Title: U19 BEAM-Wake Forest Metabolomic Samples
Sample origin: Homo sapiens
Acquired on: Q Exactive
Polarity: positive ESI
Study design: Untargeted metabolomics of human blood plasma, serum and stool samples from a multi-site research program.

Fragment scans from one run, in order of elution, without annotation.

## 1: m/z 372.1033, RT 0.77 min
VERY STRONG (50-100%):
252.061
MEDIUM (4-15%):
62.982 208.071 210.050 253.065 372.103

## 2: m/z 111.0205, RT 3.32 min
VERY STRONG (50-100%):
88.004
STRONG (15-50%):
87.004 89.002 97.010
MEDIUM (4-15%):
70.066 77.999 78.999 98.007
WEAK (0-4%):
105.003

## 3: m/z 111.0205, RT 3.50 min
VERY STRONG (50-100%):
88.004
STRONG (15-50%):
87.004 89.002 97.010
MEDIUM (4-15%):
70.065 77.999 78.999 98.007

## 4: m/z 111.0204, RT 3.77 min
VERY STRONG (50-100%):
88.004
STRONG (15-50%):
87.004 89.002 97.010
MEDIUM (4-15%):
77.999 98.007
WEAK (0-4%):
70.065 78.999

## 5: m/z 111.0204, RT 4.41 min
VERY STRONG (50-100%):
88.004
STRONG (15-50%):
87.004 89.002 97.010
MEDIUM (4-15%):
77.999 78.999 98.007

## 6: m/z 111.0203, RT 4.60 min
VERY STRONG (50-100%):
88.004
STRONG (15-50%):
87.004 89.002 97.010
MEDIUM (4-15%):
77.999 78.999 98.007

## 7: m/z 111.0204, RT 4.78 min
VERY STRONG (50-100%):
88.004
STRONG (15-50%):
87.004 89.002 97.010
MEDIUM (4-15%):
77.999 78.999 98.007
WEAK (0-4%):
96.009

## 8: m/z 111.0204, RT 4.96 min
VERY STRONG (50-100%):
88.004
STRONG (15-50%):
87.004 89.002 97.010 98.007
MEDIUM (4-15%):
77.999 78.999

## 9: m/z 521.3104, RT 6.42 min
VERY STRONG (50-100%):
521.310
MEDIUM (4-15%):
59.050 67.055 90.977 91.890 95.086 201.857 264.026 266.173 291.682 306.360 335.739 386.343 410.105 457.493
WEAK (0-4%):
52.030 57.921

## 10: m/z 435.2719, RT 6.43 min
VERY STRONG (50-100%):
435.272
MEDIUM (4-15%):
67.055 69.070 71.086 77.969 83.086 90.977 93.070 95.086 99.044 102.063 121.102 137.855 184.074 184.890 209.190 269.150 372.656 389.340 396.045 404.165
WEAK (0-4%):
51.029 68.096

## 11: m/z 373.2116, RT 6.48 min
VERY STRONG (50-100%):
90.977 373.212
MEDIUM (4-15%):
158.964 236.907
WEAK (0-4%):
83.086 91.888 95.085 143.934 153.091 188.078 193.902 204.775 208.188 226.951 238.908 265.769 304.327

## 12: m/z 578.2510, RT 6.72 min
VERY STRONG (50-100%):
161.096 231.174 382.184
STRONG (15-50%):
175.112 383.187
MEDIUM (4-15%):
57.070 59.050 90.977 162.100 232.178 375.228
WEAK (0-4%):
89.060 147.081

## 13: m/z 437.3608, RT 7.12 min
VERY STRONG (50-100%):
437.361
MEDIUM (4-15%):
57.070 81.070 89.060 95.086 97.065 123.081 133.087 371.164
WEAK (0-4%):
55.055 71.086 72.893 83.044 121.034

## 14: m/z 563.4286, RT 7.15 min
VERY STRONG (50-100%):
339.251
STRONG (15-50%):
283.188 340.254 563.428
MEDIUM (4-15%):
247.167
WEAK (0-4%):
284.193 339.230

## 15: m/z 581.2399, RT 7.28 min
VERY STRONG (50-100%):
241.097 283.108
STRONG (15-50%):
253.097 295.108 297.124 299.139
MEDIUM (4-15%):
225.102 226.074 229.098 240.090 242.101 255.113 284.111
WEAK (0-4%):
296.111

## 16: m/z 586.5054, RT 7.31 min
VERY STRONG (50-100%):
299.139 300.143
MEDIUM (4-15%):
271.144 301.145
WEAK (0-4%):
272.148

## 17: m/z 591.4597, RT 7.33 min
VERY STRONG (50-100%):
339.251
STRONG (15-50%):
311.219 340.254 591.460
MEDIUM (4-15%):
81.070 312.223
WEAK (0-4%):
57.070 67.055 83.086 95.086 109.101

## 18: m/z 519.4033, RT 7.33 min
VERY STRONG (50-100%):
239.162
MEDIUM (4-15%):
240.165 303.230 519.404

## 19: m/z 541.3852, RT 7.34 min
VERY STRONG (50-100%):
62.982 261.144
MEDIUM (4-15%):
262.147 325.212

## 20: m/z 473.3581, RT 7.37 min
VERY STRONG (50-100%):
473.359
MEDIUM (4-15%):
56.946 61.902 64.978 68.005 69.070 71.087 93.092 109.065 110.889 123.081 137.886 142.089 268.063 344.333 361.192 409.806 423.773

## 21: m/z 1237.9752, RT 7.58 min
VERY STRONG (50-100%):
361.233
STRONG (15-50%):
362.237
MEDIUM (4-15%):
91.889 110.064 133.109 276.755 277.250 297.264 367.732 458.971 532.686 613.048 641.476 715.892 900.505 926.985 1035.535

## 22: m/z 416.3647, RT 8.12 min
VERY STRONG (50-100%):
151.076 416.365
STRONG (15-50%):
150.068 191.107
MEDIUM (4-15%):
152.078 152.084 177.092
WEAK (0-4%):
122.073 192.111

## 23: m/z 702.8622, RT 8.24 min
VERY STRONG (50-100%):
90.977 158.964 226.952
MEDIUM (4-15%):
362.927

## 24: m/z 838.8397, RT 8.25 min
VERY STRONG (50-100%):
158.964 226.952
STRONG (15-50%):
90.977
MEDIUM (4-15%):
362.926 430.914
WEAK (0-4%):
227.955 294.939

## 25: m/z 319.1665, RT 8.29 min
VERY STRONG (50-100%):
184.889 319.167
MEDIUM (4-15%):
90.977 252.877
WEAK (0-4%):
64.978 182.895 250.916
